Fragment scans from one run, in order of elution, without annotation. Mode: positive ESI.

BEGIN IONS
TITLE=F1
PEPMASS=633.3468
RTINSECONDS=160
244.1286 100
633.3447 18
245.1325 14
171.1095 10
471.2894 9
597.3270 9
147.0759 8
227.1037 7
616.3400 6
231.0966 6
513.3046 6
181.1300 5
156.0761 5
354.2014 5
598.3221 5
239.1498 4
337.1778 4
343.1985 4
END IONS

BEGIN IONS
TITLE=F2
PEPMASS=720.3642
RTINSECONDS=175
720.3659 100
605.3030 45
358.1730 33
244.1308 23
428.2150 22
129.1018 17
468.2453 17
450.2337 17
253.1283 14
301.1512 13
606.3061 13
110.0703 12
577.3060 12
718.3525 11
492.2227 10
578.3134 9
327.1674 9
399.1587 9
157.0833 8
479.1896 8
522.2344 8
204.1078 7
316.1847 7
700.3322 7
230.1187 7
271.0834 7
359.1801 7
211.1051 7
END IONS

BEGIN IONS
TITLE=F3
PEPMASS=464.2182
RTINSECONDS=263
407.6751 100
408.1800 52
464.2144 39
358.1508 17
273.1525 16
219.1538 16
452.2139 13
156.0817 12
360.6674 12
359.1603 12
292.9965 12
130.0618 11
286.1846 11
167.1178 11
213.1176 11
331.6583 11
130.0934 11
141.1101 11
441.2127 11
322.1053 11
103.0571 10
359.0384 10
410.6744 10
452.7425 10
125.8634 10
126.0954 10
202.1052 10
275.1489 10
END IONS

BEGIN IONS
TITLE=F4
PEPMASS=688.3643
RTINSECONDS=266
230.1135 100
609.3383 21
231.1159 19
365.2186 13
213.0854 8
344.1783 8
594.3246 7
662.3511 7
663.3621 7
337.2227 6
229.1553 6
440.2463 6
610.3428 6
255.1705 6
473.2891 5
562.2657 5
228.1032 4
500.3014 4
339.1949 4
183.1481 4
245.1215 4
408.1924 4
636.3179 4
END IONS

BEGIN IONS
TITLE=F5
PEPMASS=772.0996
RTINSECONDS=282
344.1794 100
227.1022 52
583.3201 33
245.1108 29
437.7475 19
356.1956 19
230.1246 15
472.2865 14
246.1160 14
226.0827 14
584.3207 14
663.3770 14
311.1724 14
296.1931 13
645.3648 13
725.3972 13
242.1564 12
595.3375 12
331.1546 12
685.4136 12
346.1874 11
644.8521 11
682.3952 11
151.8260 10
455.2709 10
354.7263 10
474.2673 10
245.1789 10
END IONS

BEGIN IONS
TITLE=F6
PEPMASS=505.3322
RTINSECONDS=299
505.3344 100
129.1028 23
195.1126 21
433.0924 20
174.1283 19
438.0794 15
110.0696 14
391.1714 14
487.0725 14
503.2132 14
202.9622 14
327.1277 14
371.1660 13
293.1050 13
297.1656 12
304.1490 12
349.0326 12
130.0978 12
251.1448 12
310.1868 12
266.1600 12
176.0669 12
181.1599 11
251.0660 11
317.0587 11
470.1814 11
215.1274 11
305.0094 11
END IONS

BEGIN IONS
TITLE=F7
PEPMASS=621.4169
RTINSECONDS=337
621.4172 100
409.1526 16
301.1472 12
157.0835 11
294.9834 11
163.0667 11
191.1428 11
283.9545 11
352.9357 11
396.9090 10
242.0950 9
291.1888 9
414.2712 9
479.0291 9
575.4173 9
290.1686 9
294.1236 9
248.9852 9
434.0569 9
538.7496 9
467.1346 9
576.0326 9
167.1202 9
296.9772 8
355.9709 8
458.1894 8
473.0393 8
456.4337 8
END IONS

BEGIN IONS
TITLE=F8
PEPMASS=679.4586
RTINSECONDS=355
679.4577 100
276.0053 9
396.0428 9
487.8853 9
453.3987 9
484.1689 8
374.9217 8
456.9485 8
175.0348 7
237.1228 7
223.0456 7
244.1007 7
575.1560 7
243.1296 7
384.8949 7
555.3302 7
155.0028 6
254.8891 6
385.8276 6
396.9612 6
459.0927 6
586.9680 6
655.7914 6
677.4968 6
406.0789 6
445.8198 6
492.8641 6
549.1218 6
END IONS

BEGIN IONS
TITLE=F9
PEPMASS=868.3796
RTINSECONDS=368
453.1667 100
454.1686 26
455.1701 16
437.1921 7
END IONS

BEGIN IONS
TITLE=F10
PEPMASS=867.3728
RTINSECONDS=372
453.1691 100
454.1657 56
455.1616 34
456.1943 16
131.0044 15
211.0018 15
453.0986 15
454.2291 14
587.9177 14
437.1948 13
525.7676 13
333.2065 12
361.1779 12
704.7977 12
114.0532 12
405.2826 12
490.9335 12
169.0200 11
564.9993 11
775.0198 11
623.0403 11
601.0868 10
640.6893 10
526.8439 10
809.8190 10
807.4053 9
773.0674 9
203.8417 9
END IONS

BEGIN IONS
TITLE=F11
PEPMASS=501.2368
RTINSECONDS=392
335.1509 100
409.1902 82
317.1438 49
353.1624 41
354.1649 19
225.0150 14
175.0082 13
255.0951 13
341.1926 13
410.1890 13
246.0205 13
336.1669 13
317.2004 12
318.1497 12
244.1252 10
388.1069 10
339.7034 10
354.1318 10
233.0837 10
108.0578 10
411.1899 10
353.1187 9
323.1442 9
239.1040 9
309.0501 9
319.1471 9
388.2714 8
465.4948 8
END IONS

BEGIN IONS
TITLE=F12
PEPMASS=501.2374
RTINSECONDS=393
335.1530 100
409.1850 72
336.1551 46
353.1630 35
317.1429 34
410.1897 24
354.1691 18
289.8607 16
279.0863 15
329.0228 14
245.0083 13
282.0519 13
487.2528 13
318.1480 12
213.0538 12
130.9996 12
164.9431 12
184.1152 12
378.0534 11
323.1560 11
334.4153 10
354.2256 10
319.1508 10
411.1913 10
413.0546 10
413.2687 10
181.1039 9
367.2701 9
END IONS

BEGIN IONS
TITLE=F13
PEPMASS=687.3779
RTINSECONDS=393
409.1873 100
353.1614 34
335.1540 30
410.1913 24
596.3351 17
354.1669 14
317.1459 10
409.9213 9
230.1221 9
413.2890 9
475.0437 8
409.3259 8
411.2017 8
524.1497 7
571.0153 7
195.9495 7
431.2208 7
685.4272 7
219.1790 7
425.2108 7
354.3004 7
375.8380 7
193.2126 7
296.1182 7
335.2083 6
539.0408 6
595.0041 6
371.1587 6
END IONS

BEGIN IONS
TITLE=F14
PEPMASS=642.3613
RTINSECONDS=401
331.1873 100
339.2900 27
332.1891 26
333.1873 15
149.0126 11
472.2569 10
110.9031 9
342.1772 9
386.1471 9
224.1182 9
130.9995 8
465.0829 8
348.9359 8
524.2355 8
258.9320 8
552.0407 8
444.2002 8
540.3127 8
565.2812 8
197.0807 7
115.0870 7
298.0984 7
331.2416 7
313.2473 7
170.0808 7
340.3044 7
380.0694 6
544.7413 6
END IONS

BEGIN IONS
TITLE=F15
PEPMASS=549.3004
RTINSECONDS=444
379.1704 100
233.1090 19
149.0209 14
325.0776 11
132.9869 10
381.1757 9
363.0846 9
282.9345 9
526.5247 9
549.3056 9
90.9811 9
237.9411 9
242.2875 8
179.0794 8
379.2171 8
104.9928 8
357.2220 7
491.1494 7
272.0174 7
114.1403 7
547.3550 7
223.1260 6
435.9738 6
135.0073 6
380.1735 6
209.0343 6
392.0065 6
304.8541 6
END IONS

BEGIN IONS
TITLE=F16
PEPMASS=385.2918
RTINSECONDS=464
385.2928 100
325.3293 21
324.3254 18
137.1382 15
127.9686 12
112.0767 12
216.0268 12
105.0701 11
288.0329 11
99.0420 10
95.0511 10
284.1526 10
130.9998 10
245.1143 10
315.8498 10
328.1885 9
198.0143 9
228.9387 9
210.0095 9
164.9381 8
273.0508 8
383.1419 7
340.3931 6
265.7422 6
291.0128 6
END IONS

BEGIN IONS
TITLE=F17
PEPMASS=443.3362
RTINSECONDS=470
443.3343 100
406.2315 15
164.9332 14
342.3379 13
161.1309 13
295.1890 12
202.1027 12
362.9708 11
326.2972 11
272.8871 10
341.3109 10
285.2699 9
176.0656 9
340.3211 9
295.2300 9
394.1425 9
101.0603 9
237.1107 8
368.3688 8
429.3082 8
107.0849 8
165.0659 8
165.0864 8
231.0734 8
249.1145 8
167.2157 7
283.2639 7
325.2495 7
END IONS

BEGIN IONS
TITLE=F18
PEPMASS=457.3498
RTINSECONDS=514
457.3471 100
454.4464 17
455.3218 13
206.1352 12
233.1596 11
426.2688 11
125.1017 11
324.0775 10
277.2117 10
337.1983 9
403.3390 9
131.0519 9
167.1049 9
225.0270 9
296.9670 8
270.2197 7
217.1558 7
271.0340 7
329.1936 7
175.0345 6
313.1490 6
200.9255 6
455.4066 5
340.9540 5
318.9305 5
140.8999 4
END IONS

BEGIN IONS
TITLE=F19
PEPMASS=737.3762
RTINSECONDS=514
679.4233 100
680.4180 62
231.0779 25
679.5060 24
735.4577 24
563.5035 24
344.1697 23
479.3034 22
565.5322 22
345.1639 21
218.1543 18
86.1029 18
593.5425 17
199.1806 17
271.1715 17
437.2021 17
577.5223 17
161.0019 16
316.1604 16
379.2881 16
678.4149 16
376.2040 16
377.2111 16
83.9509 15
95.0839 15
560.3110 15
120.0827 15
216.9245 15
END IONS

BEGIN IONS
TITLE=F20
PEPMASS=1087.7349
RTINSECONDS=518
425.2870 100
426.2928 43
239.0243 14
97.1145 11
350.9744 11
1053.2943 10
398.4515 9
462.8484 9
747.6001 9
209.8913 9
434.3142 9
1052.4236 9
947.7864 8
520.2431 8
166.0761 8
366.0255 8
430.6886 8
679.4282 8
685.4404 8
427.2871 7
713.4092 7
163.0466 7
302.0106 7
934.5889 7
963.9627 7
315.0129 7
423.9273 7
721.7911 7
END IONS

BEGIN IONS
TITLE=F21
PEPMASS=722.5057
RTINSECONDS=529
685.4294 100
496.2598 18
663.4308 16
258.8233 15
600.6757 15
381.1553 14
453.3216 14
265.1231 14
252.8804 13
559.8777 13
405.3294 13
223.0570 12
662.4094 12
417.3275 12
512.1713 12
681.9579 12
155.0322 12
579.5428 12
158.9601 11
474.7485 11
686.5443 11
335.1351 11
392.9741 11
495.2480 11
242.2833 11
335.2480 11
577.5182 11
455.1863 11
END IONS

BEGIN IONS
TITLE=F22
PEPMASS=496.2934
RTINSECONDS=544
496.2910 100
212.1634 17
131.1518 16
275.0838 16
494.5720 15
435.3661 14
442.2411 13
313.1414 13
324.2158 12
157.0832 12
149.1266 12
218.0205 12
355.2581 12
475.3286 11
227.0320 11
403.2385 11
479.3417 11
339.3183 10
176.0614 10
179.0334 10
486.7121 10
381.2830 9
449.9751 9
237.1128 9
470.0299 9
387.2256 8
407.0276 8
280.9239 8
END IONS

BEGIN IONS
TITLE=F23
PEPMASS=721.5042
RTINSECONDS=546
685.4351 100
577.5080 34
608.3883 27
686.4321 26
551.3209 24
718.4506 22
620.4266 19
578.5242 18
607.3829 18
289.1469 17
497.2777 17
242.8441 17
361.2639 16
165.1678 16
479.3077 16
551.4955 16
701.1171 16
358.1573 16
495.2646 16
578.6121 16
200.8635 15
663.4414 14
719.5812 14
162.0504 14
179.1135 14
546.3157 14
686.5187 14
567.1216 14
END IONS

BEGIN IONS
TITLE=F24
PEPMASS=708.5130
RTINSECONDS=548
607.3834 100
495.2738 78
551.3317 56
663.4531 52
496.2667 41
537.4954 25
547.4722 25
608.3970 24
295.9509 18
664.4576 17
495.3431 16
609.3806 16
185.8872 15
552.3350 15
385.2655 15
129.0571 14
242.8383 14
255.1336 14
162.9045 14
251.1200 14
425.3095 14
553.3258 13
305.1488 13
110.1030 13
447.7191 13
237.1166 12
211.1489 12
347.2676 12
END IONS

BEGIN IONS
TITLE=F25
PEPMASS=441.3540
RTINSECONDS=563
441.3541 100
99.0062 16
418.2256 14
184.8927 14
352.6930 13
105.0353 12
195.1376 12
274.2672 12
129.0908 10
332.1107 10
400.2388 10
408.3890 10
438.4124 10
140.0752 9
192.1859 9
439.3953 9
376.0960 8
402.2736 8
274.1190 6
383.2502 6
437.4473 6
200.8747 6
400.2984 6
407.0122 6
297.3268 6
423.3474 6
439.3078 5
191.1951 5
END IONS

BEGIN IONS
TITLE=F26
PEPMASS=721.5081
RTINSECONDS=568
685.4346 100
551.3305 39
607.3913 22
495.2605 16
718.4445 15
551.5053 12
577.5135 12
719.4553 12
179.1005 12
663.4553 11
215.1451 11
342.8877 11
608.3998 11
270.1512 10
117.0901 10
332.2160 10
467.2466 10
352.8127 9
184.8931 9
717.4767 9
131.0383 9
242.2808 9
306.1704 9
439.3498 9
511.5512 9
698.9243 9
151.1486 8
175.1384 8
END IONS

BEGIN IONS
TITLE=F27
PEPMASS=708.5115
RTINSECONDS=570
607.3895 100
551.3303 82
663.4535 58
552.3333 33
608.3956 33
495.2667 26
664.4534 21
496.2668 17
708.5062 10
553.3481 10
609.3990 9
607.4959 9
665.4683 8
663.0812 8
137.0754 8
95.0956 7
97.0989 7
320.8759 7
706.5450 7
566.1287 7
184.0782 7
569.4552 7
582.5646 7
158.9730 7
247.1040 7
149.0688 7
504.5483 7
564.5145 7
END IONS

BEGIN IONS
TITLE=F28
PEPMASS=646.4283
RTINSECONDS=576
646.4285 100
262.1429 31
586.4076 30
644.4071 26
280.1558 22
589.3636 19
403.2087 19
241.1219 19
507.3381 19
449.0152 17
587.4163 17
263.1577 16
453.6523 15
322.1731 15
208.1418 14
118.0641 14
243.1790 14
404.2102 14
207.1332 14
512.9416 14
643.4770 14
200.0868 14
264.1598 14
515.3157 14
117.0919 13
466.5723 13
279.0685 13
244.1254 13
END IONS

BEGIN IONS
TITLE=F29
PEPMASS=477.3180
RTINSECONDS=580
477.3209 100
365.1932 25
153.0510 21
295.7691 18
475.2859 15
220.0066 13
415.2753 13
475.2122 13
226.1884 13
107.0846 12
125.0661 12
311.2893 12
231.0638 11
235.0606 11
148.8768 11
171.0753 11
191.1043 11
162.0478 11
400.2348 10
475.3249 10
139.0793 10
185.8888 10
213.1639 10
474.3026 10
97.0616 10
127.0750 10
323.1727 10
309.1723 9
END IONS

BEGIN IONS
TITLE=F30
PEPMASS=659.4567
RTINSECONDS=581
495.2666 100
551.3279 69
607.3903 50
439.2030 32
659.4514 27
599.4426 17
656.3665 15
600.4442 13
496.2690 12
657.3610 10
462.2750 9
590.6136 9
106.0728 9
233.1869 9
87.0480 9
261.1653 9
334.1388 8
365.1965 8
465.3484 8
146.0885 8
355.0751 8
363.3525 8
549.8758 8
577.4433 8
128.1056 8
320.2204 8
417.2586 8
466.3321 7
END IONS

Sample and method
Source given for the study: Homo sapiens
Mass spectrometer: maXis
Preparation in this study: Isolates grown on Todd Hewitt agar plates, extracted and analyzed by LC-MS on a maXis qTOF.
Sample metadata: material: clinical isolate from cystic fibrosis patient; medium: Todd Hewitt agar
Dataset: CF Strains Todd Hewitt Agar
Keywords: Cystic fibrosis, bacterial isolates
MassIVE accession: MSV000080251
